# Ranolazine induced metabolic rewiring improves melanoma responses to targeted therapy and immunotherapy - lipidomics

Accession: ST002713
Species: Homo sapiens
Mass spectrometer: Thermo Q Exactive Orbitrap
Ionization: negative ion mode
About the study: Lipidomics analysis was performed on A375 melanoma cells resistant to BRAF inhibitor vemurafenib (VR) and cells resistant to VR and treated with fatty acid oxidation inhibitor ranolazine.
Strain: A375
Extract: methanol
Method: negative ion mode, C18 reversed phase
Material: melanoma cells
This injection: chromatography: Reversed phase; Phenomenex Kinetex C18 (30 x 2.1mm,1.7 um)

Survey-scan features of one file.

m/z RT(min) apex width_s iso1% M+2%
431.302 2.14 7.1e5 6 26 -
433.318 2.14 2.5e5 11 26 5
225.186 2.15 3.5e5 9 15 -
205.159 2.18 3.1e5 4 16 -
297.244 2.19 2.6e6 8 19 2
599.321 2.19 9.0e5 3 30 7
213.186 2.19 6.4e5 16 14 -
524.299 2.19 4.7e5 3 28 -
554.347 2.20 7.2e5 6 28 7
473.283 2.23 2.5e5 3 34 8
580.363 2.26 4.7e5 7 33 7
158.975 2.26 7.3e5 8 - -
331.213 2.27 2.6e5 4 21 -
317.197 2.28 3.6e5 3 19 -
478.294 2.29 3.9e5 6 27 -
303.182 2.29 3.8e5 4 15 -
361.260 2.30 5.0e6 4 21 3
158.975 2.30 1.1e6 3 - -
239.202 2.30 4.0e5 5 14 -
289.166 2.30 3.7e5 3 15 -
275.150 2.32 2.6e5 4 15 -
301.218 2.33 5.4e5 3 23 -
261.135 2.34 2.3e5 3 13 -
227.201 2.34 5.3e6 4 16 1
436.284 2.34 4.3e5 4 - -
158.975 2.39 9.5e5 4 - -
462.300 2.39 1.9e5 3 - -
437.291 2.40 3.8e5 4 26 -
327.233 2.42 1.2e6 3 23 2
582.378 2.43 3.6e5 4 33 7
253.217 2.44 4.3e6 4 17 1
480.310 2.47 4.5e5 4 27 5
241.217 2.48 3.7e6 9 17 1
303.233 2.48 1.6e6 3 22 2
389.309 2.48 5.6e5 14 24 -
465.304 2.50 1.3e6 4 31 -
279.233 2.50 1.3e6 6 18 -
146.965 2.50 7.5e5 108 - -
341.270 2.50 2.7e5 5 24 -
566.383 2.50 1.8e5 3 32 -
305.198 2.51 3.1e5 28 - -
381.337 2.51 2.8e5 15 30 -
557.479 2.52 2.0e5 5 49 -
389.291 2.53 1.9e8 6 24 4
365.246 2.53 5.1e6 4 20 35
375.275 2.53 3.2e6 5 21 3
329.249 2.53 1.7e6 3 25 -
667.533 2.53 1.5e6 3 48 11
659.548 2.53 7.7e5 3 36 11
666.537 2.53 3.8e5 3 - -
571.495 2.53 2.9e5 6 45 -
583.494 2.53 2.8e5 5 32 -
265.148 2.53 2.4e5 10 16 -
325.185 2.53 2.0e5 10 - -
267.233 2.54 9.9e5 6 21 -
362.268 2.54 6.0e5 5 19 -
146.965 2.54 4.7e5 2 - -
311.169 2.54 1.7e5 6 - -
223.028 2.55 7.8e5 5 - -
239.059 2.55 2.9e5 5 - -
429.195 2.56 6.1e5 12 - -
141.016 2.56 6.1e5 2 - -
464.315 2.56 5.4e5 4 33 -
146.965 2.57 7.5e5 9 - -
305.249 2.58 4.9e5 5 20 -
323.221 2.59 2.0e5 6 - -
255.233 2.60 7.0e7 4 17 1
337.236 2.60 1.5e6 4 18 -
340.210 2.60 2.3e5 4 - -
533.456 2.60 2.1e5 3 49 -
431.195 2.60 1.9e5 4 - -
585.510 2.60 6.3e6 4 39 9
270.165 2.60 1.9e5 4 - -
415.307 2.61 1.8e6 4 26 3
455.192 2.61 5.0e5 12 - -
355.285 2.62 2.4e5 5 20 -
337.273 2.62 1.9e5 5 - -
430.197 2.64 1.8e5 12 - -
281.249 2.65 1.0e7 4 20 2
611.526 2.65 5.9e5 4 50 -
363.252 2.65 2.4e5 4 - -
331.265 2.66 5.2e5 3 22 -
599.526 2.68 2.0e5 7 - -
242.176 2.68 2.3e5 3 - -
435.203 2.68 1.8e5 56 - -
269.249 2.70 3.5e6 5 18 2
243.899 2.70 5.1e5 10 - -
369.301 2.70 4.4e5 5 26 -
307.264 2.70 3.8e5 4 23 -
423.385 2.70 3.4e5 10 28 -
245.895 2.70 2.1e5 10 - -
313.079 2.72 2.3e5 4 - -
613.542 2.73 3.0e6 4 38 9
420.297 2.73 3.0e5 4 23 -
627.557 2.73 2.8e5 5 53 -
173.045 2.73 2.5e5 7 - -
245.103 2.73 2.0e5 12 - -
417.322 2.74 1.6e8 5 26 4
393.278 2.74 6.3e6 4 23 33
403.307 2.74 3.3e6 5 22 3
723.596 2.74 7.9e5 3 51 -
715.610 2.74 6.5e5 3 50 -
492.347 2.74 3.9e5 3 24 -
639.557 2.74 3.7e5 4 42 -
295.264 2.74 2.8e5 4 22 -
722.600 2.74 2.2e5 3 - -
159.975 2.75 3.8e5 30 13 -
158.974 2.76 3.0e6 31 - -
483.223 2.76 3.6e5 13 34 -
458.228 2.76 2.3e5 12 28 -
141.016 2.78 5.3e5 3 - -
865.503 2.81 1.6e6 4 58 -
482.254 2.81 5.5e5 4 51 -
383.317 2.81 2.6e5 9 - -
283.264 2.81 3.6e7 4 20 2
641.573 2.81 4.2e6 4 44 11
365.267 2.81 1.1e6 4 20 -
757.916 2.81 4.0e5 3 76 -
368.242 2.81 2.2e5 4 - -
1354.786 2.81 2.2e5 3 74 26
841.503 2.81 2.0e5 4 52 -
351.252 2.81 1.8e5 4 23 -
589.518 2.81 1.7e5 3 - -
817.503 2.82 3.1e5 4 54 -
867.517 2.83 7.1e5 6 50 -
1151.706 2.83 1.7e5 3 83 30
457.226 2.84 6.3e5 12 - -
309.280 2.84 4.8e5 4 24 -
855.503 2.84 1.9e5 4 49 -
141.016 2.85 5.2e5 12 - -
881.519 2.87 6.0e5 5 53 -
165.040 2.87 3.7e5 4 - -
149.008 2.87 2.0e5 4 - -
655.386 2.88 6.4e6 4 42 10
658.360 2.88 9.9e5 3 44 -
631.341 2.88 4.8e5 3 54 36
641.370 2.88 2.3e5 4 38 -
819.519 2.89 9.1e5 4 48 -
732.483 2.89 4.6e5 4 36 -
397.332 2.89 4.0e5 5 27 -
869.525 2.89 2.8e5 5 49 -
693.472 2.89 2.3e5 3 29 -
465.431 2.90 3.4e5 16 36 -
806.499 2.90 2.2e5 7 - -
807.503 2.90 1.9e5 4 - -
857.519 2.91 1.7e6 4 49 -
833.519 2.91 9.2e5 5 - -
719.488 2.91 8.2e5 4 46 12
297.280 2.91 4.1e5 11 24 -
907.536 2.91 2.4e5 4 59 -
445.354 2.92 5.3e6 4 29 5
389.309 2.92 1.6e6 20 23 3
758.499 2.92 8.0e5 6 43 -
832.514 2.92 4.7e5 4 - -
431.338 2.92 2.1e5 4 32 -
883.535 2.94 7.2e6 4 53 -
859.534 2.94 1.4e6 5 51 -
745.503 2.94 1.0e6 4 63 22
784.514 2.95 6.4e5 5 43 -
808.514 2.95 3.9e5 7 50 -
733.506 2.96 3.5e5 2 - -
847.534 2.96 3.4e5 4 51 -
645.451 2.96 1.9e5 4 45 -
871.534 2.97 1.3e6 4 51 -
734.500 2.97 6.2e5 4 38 -
772.515 2.97 5.9e5 4 31 -
771.519 2.97 3.0e5 4 - -
411.348 2.97 2.6e5 13 26 -
897.550 2.98 4.1e5 3 52 -
775.562 2.98 2.6e5 3 41 -
822.531 2.98 3.5e5 5 47 -
869.559 2.98 3.1e5 3 52 -
782.497 2.98 2.1e5 3 40 -
760.514 2.99 6.9e6 4 45 -
733.551 2.99 2.2e6 4 45 9
909.550 2.99 1.4e6 4 51 -
311.296 2.99 1.3e6 5 21 -
134.893 2.99 9.0e5 3 - -
721.504 2.99 5.0e5 3 49 -
136.890 2.99 3.0e5 6 - -
834.530 3.00 3.4e6 4 68 -
861.550 3.00 2.9e6 5 50 -
847.444 3.00 1.1e6 4 59 20
736.514 3.00 7.7e5 4 50 12
255.197 3.00 2.5e5 134 - -
885.550 3.02 4.4e7 4 53 -
747.519 3.02 1.1e7 4 46 13
786.530 3.02 5.2e6 6 47 -
810.529 3.02 1.0e6 9 43 -
985.476 3.02 9.6e5 4 60 24
967.553 3.02 4.4e5 4 71 -
873.548 3.02 3.3e5 8 57 -
337.311 3.02 1.7e5 5 - -
683.417 3.03 6.1e6 5 43 11
911.566 3.03 3.1e6 4 53 -
759.566 3.03 2.4e6 4 48 -
773.535 3.03 2.4e6 4 - -
686.391 3.03 4.9e5 5 55 -
669.402 3.03 2.8e5 5 48 -
873.459 3.03 2.1e5 4 - -
836.545 3.04 6.9e6 4 52 -
774.532 3.04 2.9e6 3 41 -
425.364 3.04 3.3e5 5 30 -
537.489 3.04 2.4e5 9 49 -
849.549 3.04 1.9e5 7 - -
887.562 3.05 1.0e7 9 45 14
507.478 3.05 5.2e5 12 34 -
824.545 3.05 2.1e5 4 35 -
812.545 3.07 3.0e6 5 48 -
762.530 3.07 2.9e6 6 42 -
564.344 3.07 2.6e6 3 36 8
473.385 3.07 1.6e6 5 30 6
747.567 3.07 1.6e6 4 46 12
750.530 3.07 5.8e5 8 38 -
777.577 3.07 4.9e5 3 50 15
899.565 3.07 4.6e5 5 50 -
800.546 3.07 4.4e5 9 46 -
673.482 3.07 3.8e5 4 44 -
875.565 3.07 1.8e5 8 - -
863.565 3.07 1.9e6 4 - -
1082.685 3.07 1.1e6 3 54 21
325.311 3.07 3.4e5 13 25 -
1022.663 3.07 3.0e5 4 64 -
850.559 3.07 2.2e5 11 66 -
788.545 3.09 2.7e7 8 47 -
913.581 3.09 2.4e6 5 53 -
838.560 3.09 3.8e6 8 50 -
223.028 3.09 1.0e6 26 - -
239.059 3.09 5.5e5 15 - -
325.079 3.09 5.1e5 23 25 17
776.549 3.11 2.2e6 8 35 -
901.582 3.11 5.1e5 8 51 20
808.572 3.11 2.2e5 5 57 -
761.582 3.12 2.0e7 4 47 12
814.561 3.12 4.2e6 7 49 -
687.543 3.12 1.1e6 4 37 -
812.971 3.12 7.4e5 5 85 -
920.632 3.12 3.7e5 4 - -
826.561 3.12 3.5e5 8 46 -
1491.113 3.12 2.6e5 3 71 -
439.379 3.12 2.0e5 15 - -
860.610 3.13 2.3e5 6 - -
876.574 3.13 2.1e5 7 57 -
764.545 3.14 9.9e6 4 46 11
802.561 3.14 2.3e6 8 51 -
834.588 3.14 3.5e5 4 45 -
736.491 3.14 3.0e5 8 42 -
487.401 3.14 2.6e5 6 38 -
339.327 3.15 6.5e5 5 24 -
787.597 3.15 5.0e5 3 - -
915.592 3.15 4.6e5 10 - -
767.520 3.15 2.2e5 6 - -
790.560 3.16 2.4e7 5 45 -
864.576 3.16 3.9e6 6 50 -
828.577 3.16 9.2e5 7 53 -
365.343 3.16 3.8e5 4 - -
852.576 3.16 3.5e5 8 57 -
840.576 3.17 3.2e6 7 49 -
793.535 3.17 5.3e5 5 51 -
764.597 3.17 4.6e5 6 - -
712.493 3.17 2.8e5 8 38 -
381.374 3.17 2.8e5 9 23 -
872.567 3.17 2.8e5 5 - -
453.395 3.17 2.1e5 6 - -
816.577 3.18 1.9e7 5 51 -
775.550 3.18 3.6e6 4 - -
890.592 3.18 2.1e6 5 53 -
778.561 3.18 2.1e6 6 43 -
762.506 3.18 1.6e6 8 46 -
688.493 3.18 8.8e5 8 42 -
134.893 3.18 7.9e5 5 - -
549.526 3.18 7.3e5 8 38 -
775.598 3.18 5.9e5 4 - -
758.579 3.18 4.8e5 5 - -
579.536 3.18 3.8e5 5 44 -
313.079 3.18 3.0e5 18 - -
136.890 3.18 2.6e5 5 - -
916.603 3.18 2.4e5 7 53 -
898.582 3.18 2.3e5 5 - -
339.291 3.18 2.0e5 43 - -
744.497 3.18 1.8e5 4 - -
845.507 3.18 1.8e5 5 - -
866.592 3.20 4.9e6 6 53 -
501.417 3.20 1.4e6 4 35 -
571.470 3.20 4.9e5 3 - -
819.551 3.20 4.5e5 4 56 -
878.591 3.20 2.4e5 8 52 -
842.592 3.22 1.1e7 5 51 -
804.577 3.22 7.5e6 8 51 -
720.498 3.22 4.4e6 5 44 -
714.509 3.22 3.3e6 6 45 -
892.607 3.22 2.2e6 8 52 -
738.509 3.22 1.5e6 7 47 -
774.567 3.22 7.7e5 4 - -
534.409 3.22 5.9e5 26 - -
813.978 3.22 4.7e5 4 104 -
399.097 3.22 4.4e5 8 30 -
854.591 3.22 3.1e5 7 60 -
353.343 3.22 2.7e5 5 - -
849.585 3.22 2.2e5 8 - -
708.498 3.22 2.0e5 4 - -
764.521 3.24 7.6e6 6 45 -
830.592 3.24 4.9e6 6 53 -
740.524 3.24 4.7e6 5 46 -
789.612 3.24 1.2e6 4 - -
824.581 3.24 7.3e5 6 51 -
702.509 3.24 6.9e5 5 45 -
594.511 3.24 4.1e5 4 42 -
792.577 3.24 2.2e7 4 47 13
746.514 3.24 1.2e7 5 49 -
868.607 3.24 3.0e6 9 49 -
850.597 3.24 1.2e6 6 48 -
734.513 3.24 9.1e5 5 63 -
826.597 3.24 7.9e5 7 59 -
795.551 3.24 5.4e5 7 62 -
800.582 3.24 4.6e5 5 44 -
672.498 3.24 4.2e5 5 - -
794.549 3.24 4.2e5 5 - -
880.606 3.24 3.6e5 5 41 -
409.405 3.24 2.7e5 10 - -
918.622 3.24 1.9e5 8 55 -
818.592 3.26 6.0e7 7 51 -
722.514 3.26 1.5e7 5 46 13
772.529 3.26 5.0e6 5 62 -
728.524 3.26 1.6e6 7 43 -
821.567 3.26 8.8e5 8 56 -
856.607 3.26 5.6e5 8 54 -
1482.090 3.26 5.0e5 5 91 -
690.509 3.26 4.8e5 8 41 -
752.523 3.26 4.7e5 5 45 -
876.613 3.26 4.5e5 8 - -
900.596 3.26 3.8e5 8 53 -
844.608 3.28 2.8e7 8 51 -
748.529 3.28 2.4e7 6 47 13
716.524 3.28 9.9e6 6 44 12
806.590 3.28 2.8e6 9 45 12
894.623 3.28 1.8e6 9 57 -
852.612 3.28 1.4e6 9 44 -
698.514 3.28 1.2e6 6 41 -
367.358 3.28 4.7e5 9 31 -
848.583 3.28 3.7e5 11 - -
754.538 3.28 3.6e5 5 - -
847.582 3.28 3.6e5 10 - -
251.060 3.28 3.4e5 10 - -
621.583 3.28 2.7e5 9 53 -
423.421 3.28 2.5e5 11 - -
926.612 3.28 1.9e5 9 70 -
742.540 3.31 2.2e7 8 46 -
766.540 3.31 1.3e7 8 44 21
832.608 3.31 5.3e6 9 52 -
790.537 3.31 4.9e6 6 50 -
596.526 3.31 4.1e6 5 39 -
778.597 3.31 3.1e6 5 47 14
870.623 3.31 2.7e6 10 57 -
736.529 3.31 2.3e6 8 49 15
776.581 3.31 2.2e6 7 47 -
599.501 3.31 1.7e6 5 38 -
760.530 3.31 1.5e6 5 50 -
536.505 3.31 8.0e5 5 40 -
572.482 3.31 5.2e5 5 - -
591.572 3.31 4.5e5 10 42 -
920.638 3.31 3.6e5 5 - -
582.510 3.31 3.1e5 8 - -
1476.101 3.31 2.7e5 6 91 -
804.613 3.33 7.0e6 7 49 -
730.540 3.33 2.6e6 8 47 11
762.544 3.33 2.2e6 8 45 -
802.599 3.33 1.9e6 8 53 -
858.624 3.33 1.4e6 8 54 -
674.513 3.33 1.2e6 8 51 -
712.529 3.33 4.0e5 8 - -
780.563 3.33 2.9e5 14 54 -
877.617 3.33 2.2e5 10 - -
750.545 3.35 1.7e7 7 47 14
820.606 3.35 1.5e7 10 44 12
774.545 3.35 9.3e6 10 52 -
700.529 3.35 7.5e6 7 42 -
533.407 3.35 1.7e6 23 - -
828.613 3.35 8.7e5 9 45 -
843.660 3.35 8.3e5 8 21 -
896.638 3.35 7.1e5 10 55 -
756.556 3.35 6.8e5 7 49 -
878.629 3.35 5.5e5 11 59 -
790.599 3.35 2.8e5 10 - -
844.659 3.35 2.2e5 8 - -
1486.117 3.35 1.9e5 5 - -
846.623 3.37 1.6e7 8 49 15
776.559 3.37 1.4e7 8 47 -
595.542 3.37 9.6e6 5 35 8
872.639 3.37 3.9e6 9 51 -
726.545 3.37 3.6e6 8 46 -
794.573 3.37 2.8e6 8 45 -
598.517 3.37 1.9e6 4 37 -
869.676 3.37 1.4e6 9 60 -
1192.795 3.37 8.8e5 7 60 -
854.628 3.37 7.4e5 11 49 -
880.645 3.37 5.2e5 9 58 -
535.521 3.37 4.5e5 4 - -
719.542 3.37 4.5e5 9 - -
849.597 3.37 3.9e5 12 - -
